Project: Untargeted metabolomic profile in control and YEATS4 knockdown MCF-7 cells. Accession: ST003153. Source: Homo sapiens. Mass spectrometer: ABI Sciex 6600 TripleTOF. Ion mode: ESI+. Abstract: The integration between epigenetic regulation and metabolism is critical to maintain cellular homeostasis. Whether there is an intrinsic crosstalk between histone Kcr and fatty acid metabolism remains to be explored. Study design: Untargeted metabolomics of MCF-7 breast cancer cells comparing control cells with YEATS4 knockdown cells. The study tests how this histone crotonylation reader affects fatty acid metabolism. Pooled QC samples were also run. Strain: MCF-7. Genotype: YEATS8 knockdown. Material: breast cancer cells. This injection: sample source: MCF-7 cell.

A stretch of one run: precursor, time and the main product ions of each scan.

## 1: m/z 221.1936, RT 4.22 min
mz,intensity
60.0824,4
104.1103,100

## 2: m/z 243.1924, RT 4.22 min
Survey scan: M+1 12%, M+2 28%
mz,intensity
60.0824,3
104.1103,100

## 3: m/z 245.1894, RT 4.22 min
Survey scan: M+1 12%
mz,intensity
60.0824,4
104.1103,100

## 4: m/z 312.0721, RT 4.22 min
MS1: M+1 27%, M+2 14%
mz,intensity
56.9659,11
72.9612,4
83.9795,4
98.9757,22
104.1103,14
140.0425,7
170.0556,100
188.0639,18
198.9797,19
230.0848,4

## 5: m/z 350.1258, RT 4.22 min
mz,intensity
86.0984,16
98.9785,50
104.1117,8
132.1055,8
148.0879,8
153.0299,12
170.0519,39
178.0443,16
207.0430,8
230.0742,100

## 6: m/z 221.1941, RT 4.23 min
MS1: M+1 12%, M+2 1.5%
mz,intensity
60.0835,4
104.1117,100

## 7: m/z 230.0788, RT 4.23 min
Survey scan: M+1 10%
mz,intensity
54.9861,2
56.9670,4
60.0802,3
98.9785,60
104.1103,100
140.0425,2
153.0264,3

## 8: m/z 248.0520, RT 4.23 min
mz,intensity
54.9861,13
56.9670,13
69.0711,9
71.9528,9
82.9972,17
86.0958,27
98.9771,100
104.1117,22
105.1136,31
203.0564,13

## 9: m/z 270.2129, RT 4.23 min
mz,intensity
60.0813,2
104.1088,100

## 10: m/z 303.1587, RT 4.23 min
mz,intensity
86.1010,8
98.9757,8
104.1088,100
156.0190,8
170.0629,8
171.0650,8
172.0462,21
187.0496,8
204.0429,8
243.0509,17

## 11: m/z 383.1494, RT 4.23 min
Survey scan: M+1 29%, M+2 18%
mz,intensity
86.1010,27
132.1120,36
170.0574,27
172.0499,18
187.0477,27
270.0537,27
301.1554,73
319.1719,36
323.1411,100
341.1529,27

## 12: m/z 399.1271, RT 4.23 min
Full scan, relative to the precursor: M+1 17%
mz,intensity
98.9799,4
268.0321,7
286.0341,33
295.0480,7
301.1578,11
313.1472,18
322.1440,7
323.1411,7
339.1390,7
399.1292,100

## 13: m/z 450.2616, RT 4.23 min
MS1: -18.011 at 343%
mz,intensity
86.0958,17
120.0867,17
132.1071,17
243.0487,17
253.0975,17
285.1790,78
301.1456,25
319.1619,100
337.1723,25
399.1179,41

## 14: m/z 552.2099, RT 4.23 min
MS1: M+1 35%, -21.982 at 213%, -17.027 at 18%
mz,intensity
45.0087,3
119.8758,3
132.1006,6
188.0542,3
192.8563,3
198.7914,3
267.0092,6
319.1669,12
470.2013,12
552.2139,100

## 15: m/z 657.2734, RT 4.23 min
mz,intensity
73.9924,6
86.0971,13
92.9370,6
176.0677,13
309.7865,6
319.1418,6
552.2106,25
591.7309,13
639.2477,13
657.2779,100

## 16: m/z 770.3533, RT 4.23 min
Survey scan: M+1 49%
mz,intensity
104.1074,3
246.8538,2
262.2744,2
311.0914,2
326.0605,2
332.7380,2
657.2779,7
704.7612,3
767.9572,3
770.3503,100

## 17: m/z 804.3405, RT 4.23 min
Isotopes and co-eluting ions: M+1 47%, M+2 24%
mz,intensity
78.0392,13
81.0561,13
148.1683,13
186.8459,13
210.2667,13
272.8647,13
304.2582,13
557.2385,26
738.8079,26
770.3658,100

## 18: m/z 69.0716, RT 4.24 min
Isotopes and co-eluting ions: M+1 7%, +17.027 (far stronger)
mz,intensity
41.0367,86
44.0698,86
46.4110,100
46.9834,86
48.5618,100
51.6846,86
52.2124,86
52.3841,86
61.4572,100
64.7978,100

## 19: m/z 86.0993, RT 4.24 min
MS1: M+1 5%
mz,intensity
41.0394,47
42.0348,67
43.0421,4
44.0511,95
56.0499,100
57.0582,69
58.0658,3
69.0687,2
70.0662,19
71.0756,3

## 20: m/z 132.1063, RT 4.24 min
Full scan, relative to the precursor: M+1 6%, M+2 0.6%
mz,intensity
41.0403,55
43.0551,4
44.0511,100
45.0350,3
56.0510,8
57.0592,18
58.0668,4
69.0722,77
86.0996,68

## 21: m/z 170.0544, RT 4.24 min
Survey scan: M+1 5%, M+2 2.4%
mz,intensity
41.0394,3
44.0502,9
56.0499,15
57.0592,17
58.0668,3
69.0710,73
70.0650,3
71.9539,2
73.0644,2
86.0983,100

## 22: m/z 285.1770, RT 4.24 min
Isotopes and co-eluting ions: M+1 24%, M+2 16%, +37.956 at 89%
mz,intensity
86.0970,100
108.0675,20
110.0872,20
124.0615,20
136.0351,20
152.0612,51
153.0541,41
154.0729,65
170.0536,75
239.1685,31

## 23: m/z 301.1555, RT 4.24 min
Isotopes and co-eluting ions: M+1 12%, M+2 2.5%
mz,intensity
56.9669,26
83.9768,7
86.0983,18
108.0135,6
124.0443,8
140.0407,10
153.0280,19
170.0536,100
179.0600,8
188.0637,8

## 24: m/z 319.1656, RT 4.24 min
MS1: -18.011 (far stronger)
mz,intensity
56.9658,15
86.1035,11
108.0164,11
140.0440,15
142.0586,15
153.0263,25
170.0572,100
188.0675,24
217.0473,11
221.0303,15

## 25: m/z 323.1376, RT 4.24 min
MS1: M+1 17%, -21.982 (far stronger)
mz,intensity
86.0970,63
98.9812,81
104.1059,25
132.1054,25
162.0676,25
172.0571,25
210.0627,25
221.0282,25
240.9933,100
259.0093,25

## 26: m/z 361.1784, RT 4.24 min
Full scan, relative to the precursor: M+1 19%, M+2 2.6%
mz,intensity
98.9770,56
153.0245,19
170.0536,100
188.0637,19
230.0782,71
283.1461,6
284.1284,7
301.1551,79
319.1691,7
320.1289,34

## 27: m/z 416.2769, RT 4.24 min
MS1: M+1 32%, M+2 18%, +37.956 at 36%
mz,intensity
86.1009,4
98.9826,3
170.0572,5
230.0825,5
239.1707,4
267.1720,8
285.1788,100
301.1551,16
303.1876,15
320.1289,5

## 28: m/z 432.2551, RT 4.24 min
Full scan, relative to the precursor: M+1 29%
mz,intensity
86.0970,3
132.1037,6
170.0517,14
187.0821,3
239.1641,3
243.0550,3
285.1788,11
301.1551,100
319.1666,9
337.1255,5

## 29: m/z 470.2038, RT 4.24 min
mz,intensity
170.0554,1
256.0256,1
301.1551,3
319.1641,1
328.0553,1
339.1153,2
357.1093,2
362.1009,1
413.6506,1
470.2039,100

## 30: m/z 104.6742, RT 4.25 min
mz,intensity
44.0521,42
45.0350,68
46.0393,21
56.0520,2
58.0679,62
59.0703,91
60.0823,83
61.0865,100

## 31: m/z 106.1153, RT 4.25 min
mz,intensity
44.0493,49
45.0586,61
46.0374,25
47.0383,50
58.0679,56
59.0714,34
60.0834,100
61.0843,48
62.0868,25
106.1187,19

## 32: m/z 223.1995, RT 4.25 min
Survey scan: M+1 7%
mz,intensity
45.0350,3
58.0668,4
60.0802,5
61.0843,5
83.0035,4
98.9770,18
99.9806,5
104.1102,100
105.1121,73
106.1144,63

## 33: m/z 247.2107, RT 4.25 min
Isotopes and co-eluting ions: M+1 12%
mz,intensity
60.0802,4
98.9770,3
104.1102,100
105.1135,4
106.1100,3
118.0959,3

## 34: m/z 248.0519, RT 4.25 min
mz,intensity
44.0502,30
56.9658,46
82.9996,30
86.0983,99
98.9784,61
104.1102,100
105.1106,95
120.0835,30
140.0008,30
146.9254,30

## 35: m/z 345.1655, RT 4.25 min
mz,intensity
86.0996,21
132.1037,12
153.0819,12
154.0729,12
214.1007,100
232.1099,12
239.1663,12
267.1651,25
268.1492,15
285.1764,64

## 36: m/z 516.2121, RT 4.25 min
mz,intensity
74.0951,40
86.1035,40
214.0987,80
216.0587,40
285.1788,60
287.1425,40
385.1614,60
450.6698,40
456.2211,80
516.2054,100

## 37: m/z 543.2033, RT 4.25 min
mz,intensity
101.9150,6
156.0539,6
174.0537,6
203.9464,6
218.9500,6
385.1338,12
411.1420,24
412.1485,100
516.2021,12
543.2015,34

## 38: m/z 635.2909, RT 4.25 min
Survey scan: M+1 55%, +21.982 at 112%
mz,intensity
64.9880,14
108.8638,14
112.1017,14
171.8543,14
223.8810,14
232.9200,14
254.9586,14
412.1542,29
504.1810,100
543.2146,29

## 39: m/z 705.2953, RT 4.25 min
mz,intensity
46.0727,33
104.1087,33
110.9604,33
220.1849,33
221.9485,33
254.0909,33
320.1364,33
353.0972,33
504.1873,100
705.3016,67

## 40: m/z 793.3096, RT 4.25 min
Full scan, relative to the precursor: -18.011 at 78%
mz,intensity
78.0764,50
122.8529,50
150.0662,50
165.8863,50
203.8480,50
226.1662,50
243.9102,50
662.1648,100
733.3052,100
763.2745,100

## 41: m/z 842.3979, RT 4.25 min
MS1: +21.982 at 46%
mz,intensity
68.0447,12
85.0232,12
140.0723,23
206.7699,12
257.1241,12
376.9915,12
381.2000,12
398.3851,12
711.3122,100
811.7584,23

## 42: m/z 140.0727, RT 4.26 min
mz,intensity
54.9860,61
56.9647,7
58.0668,45
59.0724,4
71.9526,26
98.9783,100
118.0928,4

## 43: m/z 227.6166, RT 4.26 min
mz,intensity
54.9849,55
56.9669,27
69.0324,14
71.9538,55
96.9474,14
98.9797,100
103.0032,14
111.0269,14
114.9586,27
136.1464,14

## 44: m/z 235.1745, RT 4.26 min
mz,intensity
56.9637,4
58.0678,3
59.0756,3
98.9810,3
104.1129,5
118.0882,100

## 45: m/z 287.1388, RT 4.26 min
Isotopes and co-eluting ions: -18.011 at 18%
mz,intensity
86.1008,40
96.9322,40
104.1101,100
118.0897,80
154.9409,40
156.0380,40
158.0545,60
170.0589,40
174.0517,40
198.9674,40

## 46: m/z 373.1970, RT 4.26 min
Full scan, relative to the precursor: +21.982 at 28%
mz,intensity
104.1101,13
184.0838,89
226.0139,13
242.0960,100
243.1293,17
325.1723,21
332.0456,17
337.1794,13
355.1941,13
373.1942,13

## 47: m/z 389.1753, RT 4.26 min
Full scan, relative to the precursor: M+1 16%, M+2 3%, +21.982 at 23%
mz,intensity
128.0072,8
200.0672,14
210.0483,4
240.0645,5
258.0735,100
276.0842,6

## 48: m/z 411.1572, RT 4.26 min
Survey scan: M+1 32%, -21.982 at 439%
mz,intensity
86.0982,21
104.1086,21
128.0056,32
258.0735,82
280.0564,92
281.0828,53
329.0561,53
363.1362,64
393.1481,42
411.1587,100

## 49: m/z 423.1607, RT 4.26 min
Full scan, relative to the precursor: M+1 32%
mz,intensity
44.0203,3
59.0627,3
128.0072,8
200.0672,6
258.0780,100
276.0889,8
329.0434,6
337.1226,21
346.1255,6
411.1587,6

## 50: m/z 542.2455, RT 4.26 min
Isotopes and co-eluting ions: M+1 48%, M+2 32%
mz,intensity
48.8992,4
118.0699,4
132.1068,4
188.0982,4
258.0712,11
313.6765,4
363.1229,11
411.1444,100
429.1504,8
477.1803,8

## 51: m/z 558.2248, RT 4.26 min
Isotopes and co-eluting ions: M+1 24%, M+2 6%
mz,intensity
198.0329,2
379.0952,3
411.1530,4
427.1207,100
445.1402,2
540.2146,2
558.2297,13

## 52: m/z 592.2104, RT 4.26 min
mz,intensity
45.9240,4
104.1101,4
118.0775,4
122.1124,4
189.1404,4
221.0531,4
234.9230,4
427.1207,62
461.1116,100
558.2197,9

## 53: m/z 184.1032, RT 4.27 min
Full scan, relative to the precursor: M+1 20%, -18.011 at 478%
mz,intensity
67.0548,4
71.0767,4
83.0008,100
85.0024,4
86.1060,4
101.0117,18
101.9702,4
111.0076,38
124.0802,6
125.0024,6

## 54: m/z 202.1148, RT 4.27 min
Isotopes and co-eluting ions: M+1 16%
mz,intensity
73.0295,10
91.0564,40
96.0859,14
98.9755,14
100.9736,32
102.9703,14
111.0076,14
118.0714,46
119.0753,64
156.0415,100

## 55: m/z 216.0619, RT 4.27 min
mz,intensity
58.0668,13
86.1008,9
98.9755,100
112.9991,9
118.0729,13
119.0783,9
142.0216,9
157.0490,9
172.0643,17
173.0038,9

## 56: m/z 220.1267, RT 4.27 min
mz,intensity
43.0181,27
57.0708,17
59.0508,18
70.0309,26
72.0468,54
85.0672,21
90.0574,100
95.0528,19
98.0256,50
124.0802,53

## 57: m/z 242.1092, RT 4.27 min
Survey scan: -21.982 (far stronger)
mz,intensity
70.0309,11
72.0468,18
85.0646,18
90.0587,38
98.0284,31
98.9769,100
99.9819,27
124.0786,22
141.0452,11
242.1113,15

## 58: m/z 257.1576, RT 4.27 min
mz,intensity
54.9870,4
84.9998,4
86.0969,4
96.0832,5
98.9783,100
140.0738,33
172.0716,7
196.9525,4
214.9547,4
216.0585,10

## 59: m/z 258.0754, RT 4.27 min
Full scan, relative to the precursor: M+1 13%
mz,intensity
55.9836,5
98.9783,100
128.0040,98
137.9925,5
140.0722,7
146.0136,5
155.9993,12
157.0208,5
200.0672,10
210.0544,9

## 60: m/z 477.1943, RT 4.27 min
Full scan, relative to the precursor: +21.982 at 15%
mz,intensity
98.9769,10
128.0040,14
210.0523,10
258.0757,100
347.1329,10
388.1345,14
411.1558,10
417.1504,10
459.1882,27
477.1987,79

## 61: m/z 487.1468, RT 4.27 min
mz,intensity
258.0780,10
342.1549,10
356.0475,35
379.0979,15
397.1150,15
422.1338,10
427.1236,100
445.1254,10
459.1792,20
477.2048,25

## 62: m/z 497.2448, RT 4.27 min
mz,intensity
120.0819,100
185.1015,33
221.1241,42
259.1131,79
277.1360,42
314.1620,25
332.1736,25
350.1900,42
461.2112,25
479.2301,25

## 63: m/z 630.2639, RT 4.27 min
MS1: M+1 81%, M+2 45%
mz,intensity
185.0995,24
203.1081,12
212.1187,12
221.1199,12
300.1216,12
332.1711,24
350.1926,12
410.0936,12
432.0900,12
499.1505,100

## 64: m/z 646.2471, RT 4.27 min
mz,intensity
132.1004,5
176.0673,5
231.1002,5
316.9581,5
344.8142,5
367.0622,5
374.3326,5
497.1367,10
499.1505,10
515.1389,100

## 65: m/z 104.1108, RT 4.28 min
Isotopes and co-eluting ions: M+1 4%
mz,intensity
44.0511,38
45.0359,32
58.0668,76
59.0745,7
60.0834,100
104.1101,10

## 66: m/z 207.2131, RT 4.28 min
mz,intensity
58.0668,16
60.0823,37
104.1101,100

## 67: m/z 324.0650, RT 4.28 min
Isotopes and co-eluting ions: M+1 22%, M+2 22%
mz,intensity
98.9754,47
104.1086,56
136.9330,49
147.0155,18
160.0502,15
176.0505,15
192.9613,15
204.0425,100
240.9930,32
241.9976,54

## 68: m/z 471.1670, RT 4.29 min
mz,intensity
257.9877,11
309.0640,11
328.0524,23
329.0535,11
340.0732,48
346.0601,11
358.1189,11
363.1255,17
411.1530,100
429.1591,17

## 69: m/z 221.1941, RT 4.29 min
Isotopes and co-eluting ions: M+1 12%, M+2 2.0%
mz,intensity
60.0812,4
104.1101,100

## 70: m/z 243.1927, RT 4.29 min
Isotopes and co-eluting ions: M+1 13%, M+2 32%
mz,intensity
60.0823,3
104.1101,100

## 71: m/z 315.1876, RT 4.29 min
mz,intensity
60.0801,3
98.9782,5
100.9750,2
104.1101,100
173.0685,2
256.9752,4
296.9551,2

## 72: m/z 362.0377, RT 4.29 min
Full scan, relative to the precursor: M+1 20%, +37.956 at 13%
mz,intensity
98.9796,33
105.1148,31
170.0552,42
214.9630,100
231.0852,31
256.9796,36
260.9691,71
269.9746,37
270.9731,59
302.1579,37

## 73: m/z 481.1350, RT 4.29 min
mz,intensity
104.1072,6
230.0737,10
252.0628,10
256.1850,6
256.9706,18
323.1379,13
328.0550,13
399.1283,100
417.1274,10
481.1302,56

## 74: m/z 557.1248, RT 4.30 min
mz,intensity
99.9566,8
328.0575,8
338.9804,8
399.1283,24
417.1303,8
444.0467,8
456.0465,8
481.1364,17
497.1085,8
557.1179,100

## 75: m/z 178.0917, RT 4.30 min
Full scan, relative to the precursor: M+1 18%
mz,intensity
60.0747,7
88.0259,7
89.0096,7
103.0546,7
105.0789,7
117.0566,14
118.0959,7
119.0968,14
132.0827,20
178.0928,100

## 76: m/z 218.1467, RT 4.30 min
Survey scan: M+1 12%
mz,intensity
57.0358,2
60.0823,3
85.0310,100

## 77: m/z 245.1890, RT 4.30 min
mz,intensity
45.0341,2
60.0834,5
67.9821,5
85.0310,72
102.0115,3
102.9718,6
104.1087,100
142.0384,2
144.1060,2
160.0503,2

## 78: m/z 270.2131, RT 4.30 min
mz,intensity
98.9769,2
104.1101,100

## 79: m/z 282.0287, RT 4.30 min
mz,intensity
56.9669,10
86.1009,6
98.9811,100
104.1116,69
112.0109,16
138.0273,21
156.0012,10
198.9774,6
199.9878,6
240.9931,38

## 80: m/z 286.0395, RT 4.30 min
mz,intensity
67.9832,26
86.1009,20
98.9769,33
140.9251,20
147.0173,56
154.9393,42
170.0535,20
172.9448,71
184.9525,42
204.0406,100

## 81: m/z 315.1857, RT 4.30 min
mz,intensity
86.0983,2
98.9769,5
104.1101,100
184.9582,2
232.9284,2
256.9685,5

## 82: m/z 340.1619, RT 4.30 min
mz,intensity
98.9769,100
104.1130,20
120.0835,49
207.1195,20
214.9631,30
221.0386,20
240.9975,49
256.9708,83
257.9810,76
280.0542,30

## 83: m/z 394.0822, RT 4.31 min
mz,intensity
176.0767,31
198.9854,20
236.0813,41
252.0674,31
291.0755,20
294.0683,31
308.0840,20
312.0708,100
336.1481,20
377.2834,20

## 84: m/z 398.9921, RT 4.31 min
mz,intensity
180.9814,15
208.0347,15
209.9832,15
214.9631,15
240.9801,15
253.9720,15
256.9731,100
268.0247,23
270.0464,15
286.0408,85

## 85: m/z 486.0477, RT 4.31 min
mz,intensity
62.0049,8
256.9798,17
286.0384,25
328.0551,100
346.0734,17
355.1175,17
383.1532,17
384.0037,17
399.1201,17
404.1334,17

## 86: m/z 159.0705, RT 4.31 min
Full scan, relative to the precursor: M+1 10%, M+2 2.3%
mz,intensity
54.9860,26
71.9515,13
85.0323,3
98.9797,100
115.0611,6
117.0612,9
130.0682,6
132.0891,7
142.0686,3

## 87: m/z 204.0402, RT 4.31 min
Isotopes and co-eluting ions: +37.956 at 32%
mz,intensity
58.9796,6
67.0536,6
67.9821,15
71.9539,6
81.9950,6
84.0425,6
96.0529,6
102.9718,100
138.0619,12
190.0229,9

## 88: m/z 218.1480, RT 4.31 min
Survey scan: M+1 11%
mz,intensity
57.0348,2
60.0823,3
85.0310,100

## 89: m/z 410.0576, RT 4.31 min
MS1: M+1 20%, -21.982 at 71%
mz,intensity
57.0348,3
60.0834,6
85.0310,100
144.1060,3
214.9590,3
252.0630,3
328.0500,22

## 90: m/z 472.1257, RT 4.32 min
mz,intensity
204.0386,23
214.9651,34
256.9685,23
289.3350,23
313.0572,23
325.0533,46
328.0475,100
329.0461,23
341.1420,23
346.0629,23

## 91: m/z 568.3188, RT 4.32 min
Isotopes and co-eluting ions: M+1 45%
mz,intensity
70.0674,67
194.1894,100
252.0585,67
257.0609,67
271.1375,67
279.2458,67
359.0372,67
410.0597,100
486.0505,100
524.1155,100

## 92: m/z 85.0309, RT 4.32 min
mz,intensity
40.9629,17
42.0348,100
50.9848,17
54.0448,17
56.0520,17
57.0560,17
58.0646,17
59.0897,17
62.0215,17
66.0150,17

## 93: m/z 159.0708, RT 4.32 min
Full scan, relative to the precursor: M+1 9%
mz,intensity
54.9860,35
71.9538,12
98.9782,100
115.0596,5
117.0611,5
130.0730,6
132.0874,3
142.0702,3

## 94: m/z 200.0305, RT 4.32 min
mz,intensity
54.9860,5
71.9526,4
98.9782,100
118.0699,7
119.0783,8
154.0448,11

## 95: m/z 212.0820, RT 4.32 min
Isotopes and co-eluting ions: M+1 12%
mz,intensity
82.0650,4
98.9769,8
126.0416,7
166.0744,17
167.0811,32
168.0908,4
170.0314,6
171.0426,4
197.0591,8
212.0818,100

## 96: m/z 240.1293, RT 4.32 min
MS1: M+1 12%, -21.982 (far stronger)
mz,intensity
45.0331,6
56.9679,6
98.9797,57
99.9791,19
112.0778,13
166.0744,32
167.0865,26
196.0936,13
197.0650,13
212.0818,100

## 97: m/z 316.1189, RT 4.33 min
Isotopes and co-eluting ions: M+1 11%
mz,intensity
54.9860,3
56.9658,3
70.0661,4
98.9769,100
100.1140,4
104.1072,13
105.1119,7
112.9946,6
183.0042,47
257.0405,6

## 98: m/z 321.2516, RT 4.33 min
mz,intensity
60.0812,4
104.1101,100

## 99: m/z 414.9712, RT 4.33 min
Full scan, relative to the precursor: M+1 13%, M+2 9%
mz,intensity
98.9769,14
200.9806,7
245.0284,7
256.9729,100
270.0739,7
274.9901,7
289.0218,7
312.0756,14
314.0798,7
329.1173,7

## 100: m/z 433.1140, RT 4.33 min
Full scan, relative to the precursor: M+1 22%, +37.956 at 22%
mz,intensity
57.0730,15
244.0219,23
256.9616,15
262.0395,15
281.2737,15
286.0454,23
301.1572,15
313.0720,15
332.0404,31
433.1189,100

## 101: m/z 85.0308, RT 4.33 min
mz,intensity
42.0366,100
43.0366,43
44.0147,43
44.9973,100
50.0150,50
50.9918,43
52.9481,43
54.0076,43
55.9184,43
56.9244,43

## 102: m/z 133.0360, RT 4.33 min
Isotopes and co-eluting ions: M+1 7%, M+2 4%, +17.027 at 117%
mz,intensity
41.0385,39
42.0430,36
43.0550,34
44.0502,62
44.9803,42
61.0107,100
70.0732,59
72.0027,21
86.0995,19
87.1026,90

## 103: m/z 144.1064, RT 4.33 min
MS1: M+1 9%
mz,intensity
43.9541,40
56.0499,40
58.0582,20
58.9785,80
70.0767,20
75.9477,40
84.0824,80
85.0154,20
102.9718,100
112.0078,40

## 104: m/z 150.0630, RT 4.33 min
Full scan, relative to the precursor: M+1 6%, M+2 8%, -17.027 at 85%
mz,intensity
56.0509,60
61.0118,100
74.0249,8
84.0463,3
87.0279,4

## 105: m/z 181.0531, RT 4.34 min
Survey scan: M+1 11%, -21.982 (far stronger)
mz,intensity
54.9870,8
71.9526,3
98.9782,100

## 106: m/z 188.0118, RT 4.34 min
mz,intensity
54.9860,7
56.9647,10
71.9538,4
81.9975,5
91.0564,3
98.9782,100
115.0551,4
118.0668,23
143.0770,6
146.0628,4

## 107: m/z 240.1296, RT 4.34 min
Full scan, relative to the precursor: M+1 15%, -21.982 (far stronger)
mz,intensity
56.9679,13
67.9855,26
73.0295,13
98.9782,100
99.9805,26
111.9617,26
115.0520,26
179.0843,26
180.0957,26
198.9872,26

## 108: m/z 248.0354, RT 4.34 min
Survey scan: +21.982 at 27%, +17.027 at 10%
mz,intensity
56.9658,42
81.9975,100
93.9993,8
98.9782,32
100.9397,8
102.9547,10
103.9237,11
118.9511,8
142.0032,35
188.0153,25

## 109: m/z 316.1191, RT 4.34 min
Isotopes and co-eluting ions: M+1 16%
mz,intensity
70.0661,6
81.9962,5
86.0982,5
98.9769,100
104.1072,29
105.1134,11
112.9976,5
183.0004,35
215.0269,5
256.9729,5

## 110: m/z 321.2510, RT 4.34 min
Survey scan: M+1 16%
mz,intensity
60.0823,2
104.1101,100

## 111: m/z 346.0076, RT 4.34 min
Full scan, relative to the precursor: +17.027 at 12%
mz,intensity
60.0801,3
98.9838,7
104.1101,100
132.1052,3
154.9357,4
170.0552,3
214.9671,29
286.1761,4
305.1309,4
346.0078,14

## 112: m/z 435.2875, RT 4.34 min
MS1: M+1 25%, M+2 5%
mz,intensity
60.0812,2
85.0309,10
159.0703,6
218.1458,100

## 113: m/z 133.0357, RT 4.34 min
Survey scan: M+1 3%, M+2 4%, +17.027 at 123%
mz,intensity
41.0394,15
42.0439,20
44.0521,33
44.9813,57
58.9969,20
61.0119,100
70.0745,32
70.9975,16
72.0040,29
87.0280,39

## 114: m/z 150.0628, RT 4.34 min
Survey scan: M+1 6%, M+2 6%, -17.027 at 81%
mz,intensity
44.9804,2
56.0510,65
61.0130,100
74.0250,5
87.0280,5

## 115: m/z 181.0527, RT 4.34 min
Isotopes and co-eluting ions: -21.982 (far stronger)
mz,intensity
54.9860,6
56.0499,3
61.0119,5
71.9527,5
98.9784,100

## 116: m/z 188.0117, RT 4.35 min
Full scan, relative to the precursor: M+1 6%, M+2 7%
mz,intensity
54.9860,5
56.9659,18
71.9515,9
81.9951,6
86.9572,4
98.9784,100
103.9239,5
115.0552,4
118.0685,17
143.0789,5

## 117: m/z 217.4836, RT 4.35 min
mz,intensity
57.0338,3
60.0824,4
85.0310,100

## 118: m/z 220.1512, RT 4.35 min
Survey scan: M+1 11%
mz,intensity
57.0348,5
60.0824,8
85.0310,100
86.0331,39
87.0345,52
